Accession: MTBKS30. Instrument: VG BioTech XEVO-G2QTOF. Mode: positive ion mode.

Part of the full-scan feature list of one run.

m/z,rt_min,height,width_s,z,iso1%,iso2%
117.030,3.14,1.3e2,4,-,-,-
303.051,3.92,1.7e3,2,-,-,-
229.047,3.94,3.2e1,3,-,-,-
287.056,4.19,1.6e3,3,1,22,-
153.016,4.20,1.6e2,2,-,-,-
258.048,4.21,4.5e1,2,-,-,-
590.278,4.62,1.8e3,3,1,21,9
591.300,4.62,2.3e2,3,-,-,-
265.152,4.62,1.5e2,4,-,-,-
123.079,4.62,5.2e1,5,-,-,-
404.192,4.63,1.1e2,4,-,-,-
125.095,4.65,7.0e1,6,-,-,-
608.280,4.83,8.2e1,3,-,-,-
423.291,5.16,1.2e2,2,-,-,-
123.079,5.36,5.3e2,7,-,-,-
125.096,5.36,2.3e2,14,-,-,-
107.084,5.36,6.6e1,11,-,-,-
169.085,5.39,1.7e3,14,1,15,-
125.058,5.39,1.4e2,7,-,-,-
583.222,5.41,9.8e2,12,-,-,-
565.210,5.41,1.5e2,7,-,-,-
421.236,5.41,6.7e1,6,-,-,-
413.213,5.47,1.5e2,6,-,-,-
279.141,5.48,4.6e1,6,-,-,-
585.230,5.49,1.3e2,8,-,-,-
547.214,5.49,9.7e1,5,-,-,-
485.255,5.51,8.5e2,12,-,-,-
467.236,5.52,2.6e2,12,-,-,-
123.080,5.55,3.8e2,5,-,-,-
567.227,5.79,2.3e3,5,-,-,-
169.085,5.79,2.2e3,8,-,-,-
469.256,5.79,1.4e3,5,-,-,-
1053.450,5.79,1.2e2,4,-,-,-
1169.464,5.81,1.9e3,5,1,75,-
1089.510,5.84,7.2e2,5,-,-,-
569.228,5.84,1.8e2,5,-,-,-
735.304,5.84,1.8e2,5,1,41,-
1090.471,5.85,1.4e2,5,-,-,-
125.096,6.04,2.7e2,2,-,-,-
123.080,6.05,3.1e2,5,-,-,-
145.100,6.18,5.1e1,5,-,-,-
471.273,6.23,1.6e2,3,-,-,-
169.088,6.24,3.1e2,3,-,-,-
551.226,6.24,1.6e2,7,-,-,-
551.233,6.25,1.7e2,6,-,-,-
169.082,6.25,1.6e2,2,-,-,-
436.251,6.55,4.0e1,4,-,-,-
255.210,6.71,6.7e2,4,-,-,-
423.289,6.72,3.0e3,4,-,-,-
689.355,6.72,9.7e2,5,-,-,-
169.085,6.72,8.1e2,6,-,-,-
123.077,6.79,5.3e1,9,-,-,-
283.170,6.90,6.0e3,4,-,-,-
265.159,6.90,3.5e3,3,-,-,-
284.173,6.90,2.7e3,2,-,-,-
471.267,6.90,1.3e3,3,-,-,-
415.229,6.90,9.5e2,4,-,-,-
435.247,6.90,4.9e2,3,-,-,-
125.098,6.90,2.0e2,4,-,-,-
173.095,6.90,1.9e2,7,-,-,-
237.123,6.90,7.3e1,4,-,-,-
123.081,6.92,2.3e2,6,-,-,-
261.126,6.92,8.3e1,3,-,-,-
193.104,6.93,6.0e1,4,-,-,-
237.165,6.93,5.4e1,5,-,-,-
155.090,6.96,4.3e1,10,-,-,-
415.227,7.26,2.1e2,4,-,-,-
433.245,7.27,1.0e2,4,-,-,-
265.159,7.35,2.0e2,3,-,-,-
183.117,7.35,5.7e1,7,-,-,-
285.183,7.98,7.4e1,3,-,-,-
125.095,8.03,2.9e1,8,-,-,-
518.326,8.76,2.2e2,9,-,-,-
478.296,9.09,4.7e2,5,-,-,-
337.273,9.10,9.7e2,5,-,-,-
353.266,9.19,3.1e2,3,-,-,-
496.342,9.84,1.3e2,2,-,-,-
184.073,9.91,3.0e2,5,-,-,-
522.351,9.93,1.6e2,2,-,-,-
620.261,11.02,1.4e3,4,-,-,-
476.254,11.17,8.3e1,4,-,-,-
505.249,11.19,9.2e1,4,-,-,-
532.346,11.31,5.3e2,3,-,-,-
550.280,11.42,7.7e1,3,-,-,-
525.232,11.70,2.8e2,5,-,-,-
147.931,12.10,2.0e2,32,-,-,-
149.929,12.12,2.0e2,9,-,-,-
108.899,12.25,5.8e1,8,-,-,-
147.929,12.33,1.8e2,6,-,-,-
149.930,12.36,2.2e2,8,-,-,-
108.904,12.49,5.1e1,16,-,-,-
147.930,12.66,1.2e2,5,-,-,-
141.958,13.35,7.5e1,4,-,-,-
96.960,13.39,3.5e1,6,-,-,-
96.960,13.44,3.5e1,6,-,-,-
141.962,13.46,6.1e1,2,-,-,-
97.968,13.54,2.1e2,5,-,-,-
141.958,13.56,1.1e2,4,-,-,-
96.962,13.58,5.6e1,2,-,-,-
141.957,13.62,7.1e1,2,-,-,-
99.970,13.68,2.9e1,3,-,-,-
141.961,13.77,1.0e2,5,-,-,-
141.956,13.77,1.1e2,6,-,-,-
97.972,13.78,6.5e1,1,-,-,-
97.968,13.87,1.7e2,8,-,-,-
141.962,13.89,1.0e2,3,-,-,-
97.963,14.02,3.8e1,2,-,-,-
97.968,14.04,1.6e2,1,-,-,-
141.956,14.09,1.1e2,3,-,-,-
141.961,14.23,8.2e1,4,-,-,-
97.969,14.33,1.4e2,1,-,-,-
141.953,14.38,6.9e1,3,-,-,-
141.961,14.39,6.5e1,5,-,-,-
97.968,14.40,1.0e2,7,-,-,-
97.965,14.46,4.2e1,3,-,-,-
141.956,14.47,5.9e1,4,-,-,-
97.973,14.50,5.1e1,3,-,-,-
141.961,14.50,9.8e1,2,-,-,-
141.956,14.56,6.4e1,3,-,-,-
141.951,14.63,3.7e1,2,-,-,-
97.969,14.63,8.8e1,8,-,-,-
97.967,14.68,9.7e1,5,-,-,-
141.961,14.68,4.1e1,5,-,-,-
97.967,14.79,1.0e2,2,-,-,-
97.964,14.83,8.8e1,2,-,-,-
97.969,14.92,1.4e2,2,-,-,-
